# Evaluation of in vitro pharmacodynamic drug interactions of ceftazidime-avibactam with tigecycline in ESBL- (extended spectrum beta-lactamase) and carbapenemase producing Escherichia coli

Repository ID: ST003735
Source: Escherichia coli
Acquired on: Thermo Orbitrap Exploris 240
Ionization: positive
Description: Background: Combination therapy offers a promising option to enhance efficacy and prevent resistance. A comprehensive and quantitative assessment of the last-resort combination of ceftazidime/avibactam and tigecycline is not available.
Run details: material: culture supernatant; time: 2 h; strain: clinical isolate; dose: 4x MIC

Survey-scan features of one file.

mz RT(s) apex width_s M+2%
277.122 130 1.6e6 11 -
419.181 130 1.5e6 9 -
231.162 130 1.1e6 15 -
253.157 130 8.5e5 22 -
342.257 130 6.1e5 12 -
392.181 131 3.4e6 12 -
245.179 131 8.6e5 8 -
705.451 131 6.9e5 7 -
343.236 132 2.2e6 11 -
364.220 132 1.6e6 12 -
102.102 132 1.2e6 5 -
369.213 132 1.1e6 11 -
279.134 132 1.1e6 21 -
380.194 132 1.0e6 13 -
170.081 132 9.8e5 12 -
686.396 132 6.2e5 13 -
85.560 132 5.7e5 11 -
515.326 132 5.7e5 25 -
669.453 133 3.7e6 11 -
657.454 133 3.7e6 13 -
211.144 133 2.2e6 30 -
183.149 133 1.5e6 12 -
120.081 134 2.9e6 6 -
70.064 134 2.8e6 15 -
592.381 134 1.6e6 12 33
570.385 134 1.4e6 9 -
712.411 134 1.1e6 10 -
233.174 134 7.1e5 18 -
289.154 135 4.2e6 7 -
601.343 135 1.7e6 22 -
306.144 135 1.7e6 11 -
456.234 135 1.7e6 10 -
649.343 135 1.6e6 8 -
323.139 135 1.1e6 6 -
280.167 135 7.9e5 8 -
408.249 136 2.1e6 9 -
231.162 136 1.5e6 17 -
271.165 136 1.2e6 12 -
219.080 136 1.1e6 8 -
289.139 136 9.1e5 8 -
647.375 136 6.8e5 8 -
132.102 137 5.4e6 14 -
70.065 137 3.4e6 103 -
215.102 137 1.1e6 15 -
468.233 137 5.8e5 14 -
303.170 137 5.7e5 7 -
251.142 138 1.3e6 29 -
410.171 138 1.2e6 8 -
768.521 138 1.0e6 9 -
470.297 138 1.0e6 51 -
224.092 138 9.4e5 6 -
482.297 138 1.7e6 11 -
245.174 138 7.0e5 16 -
300.155 139 2.0e6 12 -
130.050 139 1.2e6 54 -
228.419 140 7.3e5 17 -
403.153 140 6.7e5 10 -
259.129 140 6.4e5 12 -
374.171 140 5.7e5 14 -
139.050 141 3.1e6 7 -
514.323 141 1.6e6 31 -
377.145 141 1.2e6 7 -
599.328 141 1.0e6 20 -
327.191 141 5.9e5 22 -
677.434 142 9.9e5 9 -
505.301 143 6.3e6 13 7
277.118 143 2.7e6 13 -
245.176 143 2.1e6 9 -
449.273 143 1.0e6 12 -
378.238 143 8.9e5 14 -
99.092 144 3.2e6 5 -
754.506 144 1.9e6 10 -
303.191 144 8.6e5 11 -
209.128 144 8.4e5 20 -
553.229 144 6.6e5 8 -
74.096 144 6.4e5 8 -
268.104 145 8.2e5 8 -
132.102 146 5.3e6 6 -
288.097 146 1.2e6 6 -
604.333 146 8.0e5 10 -
245.177 147 3.7e6 8 -
306.108 147 1.8e6 6 -
505.229 147 8.9e5 17 -
550.286 148 2.1e6 6 -
360.195 148 2.0e6 9 -
305.149 148 1.5e6 7 -
698.395 148 1.3e6 10 -
337.223 148 8.7e5 25 -
659.433 148 7.5e5 15 -
246.183 149 5.7e6 10 7
572.401 149 5.2e6 8 -
332.331 149 4.6e6 108 -
376.223 149 4.0e6 10 -
199.180 149 3.3e6 9 -
560.401 149 2.3e6 22 -
657.396 149 2.2e6 16 -
489.364 149 2.1e6 6 -
360.213 149 1.9e6 81 -
358.208 149 1.9e6 6 -
521.296 149 1.5e6 8 -
61.297 149 1.5e6 18 -
544.334 149 1.5e6 12 -
621.323 149 1.4e6 19 -
323.139 149 1.3e6 6 -
576.396 149 1.1e6 8 -
374.228 149 1.0e6 57 -
537.375 149 9.4e5 6 -
562.380 149 9.3e5 10 -
570.349 149 9.1e5 7 -
426.307 149 8.8e5 6 -
618.349 149 8.2e5 9 -
525.375 149 8.2e5 7 -
445.302 149 8.0e5 15 -
590.354 149 7.1e5 14 -
473.296 149 6.9e5 6 -
511.360 150 6.8e5 4 -
153.102 150 6.4e5 10 -
228.416 150 8.4e5 32 -
183.113 150 7.9e5 18 -
397.244 150 6.7e5 13 -
118.122 151 1.7e6 8 -
566.366 151 1.2e6 50 -
89.042 151 7.9e5 8 -
251.141 152 1.7e6 25 -
392.193 152 1.5e6 6 -
245.239 152 8.7e5 19 -
477.247 152 7.6e5 11 -
558.386 153 1.7e6 17 -
877.574 153 5.9e5 15 -
268.129 154 3.2e6 9 -
227.139 154 2.8e6 15 25
740.491 154 2.0e6 14 -
641.422 154 9.0e5 16 -
574.417 155 1.3e6 14 -
132.102 156 5.2e6 5 -
461.273 156 1.6e6 15 -
306.108 156 1.0e6 6 -
580.381 156 8.7e5 12 -
94.065 156 8.2e5 9 -
557.373 156 6.8e5 38 -
223.155 156 5.6e5 15 -
715.422 157 1.2e6 18 -
258.144 157 1.1e6 19 -
366.179 157 9.7e5 17 -
741.494 157 9.7e5 9 -
87.100 157 8.9e5 16 -
498.328 158 6.6e5 16 -
677.420 158 6.1e5 11 -
83.060 158 5.9e5 12 -
613.344 158 5.8e5 10 -
766.506 159 2.5e6 16 12
245.179 159 2.1e6 6 -
468.245 159 1.1e6 16 -
231.162 159 1.0e6 7 -
502.323 159 5.6e5 19 -
578.366 160 3.5e6 22 -
251.159 160 2.2e6 36 -
183.113 160 1.8e6 17 -
328.213 160 1.4e6 15 -
228.418 160 7.9e5 8 -
229.118 161 6.2e6 15 -
656.442 161 6.0e6 13 -
253.154 161 7.1e5 22 -
259.111 161 6.7e5 13 -
293.113 162 3.7e6 12 -
457.229 162 2.8e6 11 -
530.318 162 6.5e5 8 -
70.064 163 2.9e6 19 -
329.220 163 2.1e6 13 -
287.160 163 2.1e6 37 -
405.165 163 1.2e6 26 -
229.147 163 1.0e6 27 -
385.281 163 9.9e5 12 -
169.133 163 8.1e5 15 -
403.153 163 8.0e5 10 -
627.370 163 6.5e5 12 -
643.438 164 2.7e6 33 9
300.155 164 1.7e6 19 -
696.380 164 8.2e5 9 -
619.308 164 6.9e5 20 -
121.076 164 5.7e5 9 -
521.224 166 1.2e6 8 -
180.149 166 5.8e5 7 -
325.176 167 2.6e6 20 -
326.171 167 1.4e6 21 -
166.072 167 1.2e6 7 -
254.117 167 9.6e5 20 -
599.328 167 7.4e5 17 -
61.040 168 1.6e6 7 -
120.081 168 1.6e6 7 -
279.160 168 1.0e6 7 -
647.328 168 9.7e5 9 -
653.386 168 6.4e5 16 -
163.123 168 5.9e5 8 -
124.039 169 1.5e6 17 -
231.162 169 1.5e6 21 -
360.195 170 4.9e6 13 8
594.385 170 6.4e5 11 -
576.313 170 5.6e5 15 -
251.157 171 2.1e6 34 -
251.142 171 1.7e6 20 -
749.407 171 1.2e6 7 -
539.318 171 1.2e6 23 -
231.179 171 9.3e5 9 -
280.168 171 7.1e5 9 -
578.318 171 6.4e5 11 -
252.147 172 3.4e6 36 -
130.050 172 1.2e6 107 -
306.108 173 1.8e6 6 -
156.113 173 1.1e6 7 -
559.331 173 7.3e5 19 -
62.788 173 6.0e5 28 -
288.098 174 8.4e5 7 -
701.407 175 1.1e6 35 -
247.119 175 1.7e6 16 -
493.293 175 7.8e5 14 -
164.070 175 7.1e5 9 -
272.139 175 6.4e5 11 -
558.328 176 1.8e6 20 -
721.387 176 1.7e6 16 -
378.213 176 9.5e5 20 -
741.429 176 8.8e5 10 41
265.145 176 5.7e5 7 -
408.249 177 6.6e6 11 -
104.107 177 6.5e6 7 -
721.449 177 9.2e5 9 -
735.391 178 1.1e6 10 -
607.381 178 8.9e5 20 -
240.102 179 6.2e6 12 -
350.207 179 4.7e6 13 -
644.376 179 2.1e6 9 -
60.044 179 1.1e6 56 -
235.144 179 8.2e5 13 -
362.211 180 8.0e5 13 -
358.143 180 5.8e5 20 -
120.081 181 2.9e6 18 -
85.076 181 1.3e6 7 -
580.370 181 9.5e5 12 -
245.128 181 9.5e5 9 -
521.173 181 9.2e5 13 -
209.128 181 7.2e5 19 -
416.215 181 6.6e5 11 -
719.433 181 6.3e5 14 -
658.379 181 6.1e5 7 -
266.151 181 6.0e5 12 -
445.302 182 2.1e6 15 -
624.397 182 7.9e5 10 -
206.117 182 7.2e5 10 -
513.268 182 7.1e5 13 -
219.149 182 6.1e5 18 -
635.412 182 6.0e5 7 -
493.227 182 5.6e5 23 -
261.090 183 3.7e6 20 6
525.270 183 2.4e6 17 -
622.380 183 1.8e6 10 -
318.145 183 5.8e5 10 -
285.134 185 3.7e6 18 -
699.391 185 8.6e5 21 -
189.102 185 7.3e5 9 -
287.171 187 3.6e6 9 -
286.138 187 6.5e5 14 -
273.144 187 6.3e5 61 -
396.195 188 1.7e6 11 -
229.147 188 1.3e6 34 -
556.333 188 1.2e6 13 -
319.205 188 5.8e5 51 -
342.213 190 1.5e6 13 -
357.165 191 1.4e6 17 -
415.255 191 1.3e6 72 -
429.282 191 1.1e6 12 -
229.164 191 6.4e5 26 -
227.125 192 5.9e5 12 -
271.102 194 1.6e6 23 -
229.147 195 1.2e6 24 -
619.344 195 9.6e5 14 -
231.162 196 1.8e6 21 -
70.065 197 3.4e6 55 -
313.154 197 1.0e6 11 -
557.373 197 1.0e6 13 -
293.647 197 5.8e5 19 -
105.110 198 2.5e6 9 -
227.175 198 8.3e5 20 -
249.090 199 1.1e6 20 -
641.422 199 8.8e5 22 -
185.128 200 1.5e6 18 -
487.312 200 1.2e6 19 -
173.128 200 7.9e5 35 -
556.370 201 2.7e6 19 -
305.149 201 2.1e6 14 -
120.081 201 1.4e6 26 -
186.087 202 3.4e6 9 -
417.216 202 1.1e6 18 -
231.121 203 8.2e5 9 -
266.044 203 7.5e5 8 -
643.438 204 2.7e6 17 -
726.369 204 1.7e6 9 -
87.100 204 7.0e5 8 -
724.353 204 6.2e5 10 -
346.233 205 1.9e6 21 -
297.126 206 6.4e6 17 6
213.160 206 3.1e6 38 -
413.276 206 2.9e6 25 -
578.355 206 1.6e6 33 -
404.153 206 1.3e6 18 -
584.322 206 5.7e5 18 -
445.302 207 1.3e6 13 -
644.441 207 9.1e5 21 -
231.162 208 4.1e6 12 -
359.160 208 2.1e6 17 -
132.102 209 7.2e6 5 -
631.438 210 6.6e6 18 -
403.150 210 5.7e6 19 -
633.312 210 2.1e6 18 -
318.229 210 9.2e5 11 -
522.422 212 7.1e6 7 4
557.401 212 1.2e6 20 -
364.186 212 9.5e5 9 -
653.420 212 8.2e5 17 -
718.365 212 6.0e5 11 -
207.206 212 5.7e5 6 -
317.220 213 1.1e6 12 -
73.084 213 6.6e5 4 -
171.149 214 4.0e6 19 -
459.260 214 3.0e6 48 -
302.207 214 2.6e6 16 -
238.138 214 1.8e6 31 -
437.369 214 1.5e6 7 -
231.158 214 1.2e6 13 -
634.315 214 1.0e6 15 -
259.165 214 8.7e5 20 -
106.050 214 6.4e5 45 -
399.260 215 4.2e6 21 -
550.334 215 2.9e6 18 -
651.407 215 2.3e6 13 -
532.370 215 1.3e6 19 -
104.110 215 1.2e6 7 -
156.077 215 5.6e5 11 -
121.065 215 1.5e6 8 -
245.128 215 1.1e6 11 -
104.109 215 8.5e5 7 -
138.091 215 6.3e5 7 -
231.192 215 5.7e5 7 -
497.242 216 1.2e6 13 -
281.099 216 9.0e5 11 -
247.144 217 2.3e6 12 -
229.097 217 1.1e6 11 -
629.422 217 9.8e5 20 -
652.410 217 9.0e5 12 -
231.178 218 6.6e6 25 -
232.167 218 6.1e6 25 -
231.176 218 4.9e6 26 -
482.297 218 1.4e6 20 -
354.179 218 1.3e6 12 -
400.263 218 9.9e5 15 -
236.116 218 9.4e5 37 -
234.178 218 7.9e5 20 -
566.354 219 3.1e6 13 -
564.338 219 2.0e6 12 -
231.217 219 1.7e6 8 -
231.182 219 1.4e6 19 -
219.149 219 1.3e6 11 -
231.184 219 8.4e5 14 -
598.323 219 6.4e5 11 -
72.079 220 3.3e6 16 -
338.205 220 2.1e6 20 -
272.199 220 1.3e6 11 -
228.417 220 1.0e6 18 -
570.302 220 6.6e5 11 -
374.147 220 5.8e5 13 -
185.165 221 4.2e6 34 -
270.184 221 2.0e6 13 -
120.081 221 1.4e6 8 -
585.407 221 1.1e6 10 -
461.333 221 8.5e5 15 -
358.173 221 8.0e5 13 -
548.365 221 7.9e5 31 -
67.548 221 6.0e5 6 -
228.419 222 8.1e5 15 -
279.133 222 7.0e5 24 -
271.189 223 3.5e6 12 -
87.100 223 1.0e6 16 -
586.286 223 1.0e6 48 -
233.177 224 3.5e6 27 -
112.087 224 2.5e6 10 -
231.123 224 1.6e6 11 -
491.286 225 6.7e6 20 -
231.219 225 1.6e6 10 -
200.128 225 1.2e6 14 -
270.180 225 9.5e5 11 -
665.338 225 6.3e5 13 -
69.070 225 6.0e5 8 -
562.380 226 8.7e5 18 -
342.250 226 7.8e5 13 -
86.095 227 1.2e6 27 -
461.242 228 2.9e6 21 -
492.289 228 1.9e6 19 -
385.244 228 3.3e6 18 -
493.229 228 1.7e6 22 -
231.217 228 1.2e6 6 -
333.334 228 1.0e6 48 -
